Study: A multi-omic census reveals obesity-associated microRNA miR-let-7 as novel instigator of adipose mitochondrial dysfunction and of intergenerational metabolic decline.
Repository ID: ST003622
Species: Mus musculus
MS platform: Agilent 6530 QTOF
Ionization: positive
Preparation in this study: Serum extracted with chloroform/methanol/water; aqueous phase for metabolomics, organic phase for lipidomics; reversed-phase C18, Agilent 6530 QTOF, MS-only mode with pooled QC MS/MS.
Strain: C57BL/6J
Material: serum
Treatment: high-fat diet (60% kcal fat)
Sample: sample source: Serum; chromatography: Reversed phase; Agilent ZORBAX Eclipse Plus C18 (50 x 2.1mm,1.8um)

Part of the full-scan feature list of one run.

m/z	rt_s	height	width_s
64.017	52	4.4e4	3
442.826	52	6.1e3	2
510.814	52	5.7e3	2
578.802	52	5.5e3	2
300.896	53	1.7e4	2
368.883	53	1.5e4	2
436.871	53	1.3e4	2
782.763	53	4.5e3	1
640.831	53	9.3e3	2
776.807	53	7.3e3	2
226.952	53	1.2e5	2
90.977	53	4.7e4	2
158.964	53	4.3e4	2
362.926	53	2.4e4	2
430.914	53	2.4e4	2
242.926	53	2.1e4	2
498.901	53	1.6e4	2
294.939	53	1.3e4	2
566.888	53	1.3e4	2
634.876	53	1.2e4	1
702.863	53	9.7e3	2
770.846	53	8.5e3	2
327.051	53	7.4e3	2
838.836	53	7.1e3	1
378.901	53	6.0e3	2
446.888	53	5.6e3	1
106.951	53	4.5e3	2
216.923	54	3.5e4	2
191.077	54	1.3e4	3
352.897	54	8.4e3	1
420.885	54	6.6e3	1
80.949	55	1.5e4	6
206.894	55	7.7e3	3
208.892	55	5.4e3	3
82.945	55	4.9e3	5
348.079	55	6.5e3	2
280.093	56	3.5e4	3
296.066	56	2.2e4	2
128.069	56	1.6e4	2
96.922	56	5.9e3	12
175.119	57	1.8e4	2
191.041	57	4.8e3	3
104.108	57	3.1e5	4
106.087	57	4.9e4	2
147.077	57	4.3e4	2
219.027	57	3.5e4	4
169.059	57	1.6e4	4
130.050	57	1.4e4	2
169.986	57	6.8e3	3
318.970	57	6.3e3	9
203.053	57	2.5e5	3
383.116	57	5.7e4	3
258.110	57	1.2e4	2
261.014	57	6.8e3	3
148.004	57	5.8e3	10
120.066	58	1.1e4	3
198.086	58	7.0e3	3
176.105	58	6.3e3	2
148.005	58	5.8e3	3
145.049	58	5.0e3	2
221.186	58	1.4e4	3
148.064	58	1.0e4	2
162.113	59	1.4e5	8
118.086	59	6.2e4	10
193.155	59	1.2e4	2
223.093	59	8.1e3	3
279.192	59	6.6e3	3
151.144	59	6.2e3	2
241.103	59	5.2e3	4
140.068	59	2.1e4	5
257.147	59	9.4e3	3
61.041	59	1.3e5	3
121.064	59	4.4e4	1
114.066	59	8.0e3	3
136.049	60	8.7e3	3
427.095	60	7.2e3	4
449.077	60	4.2e3	4
154.059	60	2.8e4	2
170.033	60	1.5e4	3
184.094	60	6.0e3	3
132.077	60	2.8e5	3
271.137	60	4.9e3	2
249.156	61	3.8e4	3
156.044	61	7.1e3	6
263.146	61	7.0e3	2
116.071	61	1.5e5	3
146.118	61	3.4e4	3
70.066	61	6.6e3	3
138.052	61	4.5e3	3
147.113	62	7.2e3	2
257.075	62	4.2e3	3
187.058	62	4.4e3	2
176.164	64	5.0e3	3
164.924	64	4.6e3	9
231.047	65	5.6e3	3
64.017	66	2.3e4	20
370.052	66	3.6e4	3
449.993	66	5.4e3	3
348.071	66	5.3e4	4
392.035	66	1.8e4	3
